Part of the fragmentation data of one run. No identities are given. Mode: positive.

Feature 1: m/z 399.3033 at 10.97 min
+++, over 30%	399.302
++, 10 to 30%	129.986
+, up to 10%	90.974 158.963 337.103 379.307

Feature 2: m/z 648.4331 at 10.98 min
+++, over 30%	648.433
+, up to 10%	337.101 338.104 409.263 447.286 505.326

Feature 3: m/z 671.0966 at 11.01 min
+++, over 30%	648.099 648.433 648.768 649.102
++, 10 to 30%	649.436 669.568
+, up to 10%	226.951 265.959 649.773 657.194 657.369 657.532 660.564 660.767 667.440 667.680 667.777 667.932 668.113 668.181 668.461 669.365

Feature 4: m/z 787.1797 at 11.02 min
+++, over 30%	764.182 764.515 764.851 765.185
++, 10 to 30%	226.949 765.520 783.855 784.032 784.234 784.436 785.533 787.187
+, up to 10%	158.962 243.940 731.202 757.832 765.087 765.853 769.993 775.229 775.438 783.522 784.177 784.509 784.640 784.851 784.999 785.185

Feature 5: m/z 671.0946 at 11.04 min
+++, over 30%	648.099 648.433 648.769 649.102
++, 10 to 30%	649.438 669.570
+, up to 10%	158.963 226.950 265.960 643.153 648.019 649.769 657.361 657.524 660.565 660.764 660.963 661.158 667.448 667.683 667.780 667.933 668.116 668.182 668.457 669.370

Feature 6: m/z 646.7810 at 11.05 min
+++, over 30%	337.100 447.288 643.154 643.353 643.559
++, 10 to 30%	226.949 380.243 389.247 409.259 438.285 467.309 496.325 505.327 563.366 621.410 634.348 634.550 635.347 643.754 643.864

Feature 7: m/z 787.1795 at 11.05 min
+++, over 30%	764.182 764.518 764.851 765.187
++, 10 to 30%	226.951 765.520 783.858 784.196 784.230 785.539 787.190
+, up to 10%	158.964 243.939 754.158 757.830 764.381 765.857 766.175 783.518 784.040 784.444 784.522 784.640 784.850 785.036 785.190

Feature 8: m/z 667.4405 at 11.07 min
+++, over 30%	648.101 648.435 648.769 667.445
++, 10 to 30%	649.100
+, up to 10%	158.964 226.949 642.683 642.956 643.165 643.360 647.999 649.439 651.755 651.957 652.159 652.362 657.205 657.358 664.376 664.465 664.527 664.702 664.859 665.030 665.872

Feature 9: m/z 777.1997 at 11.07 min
+++, over 30%	774.845 775.180 775.437 775.518
++, 10 to 30%	175.130 226.950 313.196 351.220 409.264 438.283 447.288 467.304 496.325 505.330 525.344 554.369 612.904 621.412 679.453 680.457 737.491 759.237 766.427 766.618 773.517 773.850 775.028 775.628

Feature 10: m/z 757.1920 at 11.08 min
+++, over 30%	226.950 737.480 753.922 754.168 754.422 754.667 754.742 754.994
++, 10 to 30%	158.963 216.921 380.245 409.262 420.879 438.288 467.305 505.321 554.368 731.207 736.977 737.224 740.211 740.414 754.493 754.832 754.922 755.162 755.248 755.500

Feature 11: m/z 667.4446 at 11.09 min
+++, over 30%	648.101 648.435 648.770 667.448
++, 10 to 30%	226.949 649.105
+, up to 10%	90.978 158.964 642.521 643.155 643.353 649.430 651.759 651.957 652.159 652.361 652.561 657.199 657.373 664.374 664.462 664.532 664.701 664.859 665.020 665.202 665.463 665.866

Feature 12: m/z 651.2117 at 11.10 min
+++, over 30%	648.100 648.435 648.770 649.104
++, 10 to 30%	649.438
+, up to 10%	337.102

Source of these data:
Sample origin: Homo sapiens
Instrument: impact
Sample: extract: methanol-water (1:1); clinical group: type 1 diabetes; method: C18 reverse phase, positive ESI, Bruker Maxis Impact; material: feces
Title: SEED Grants - - Fecal
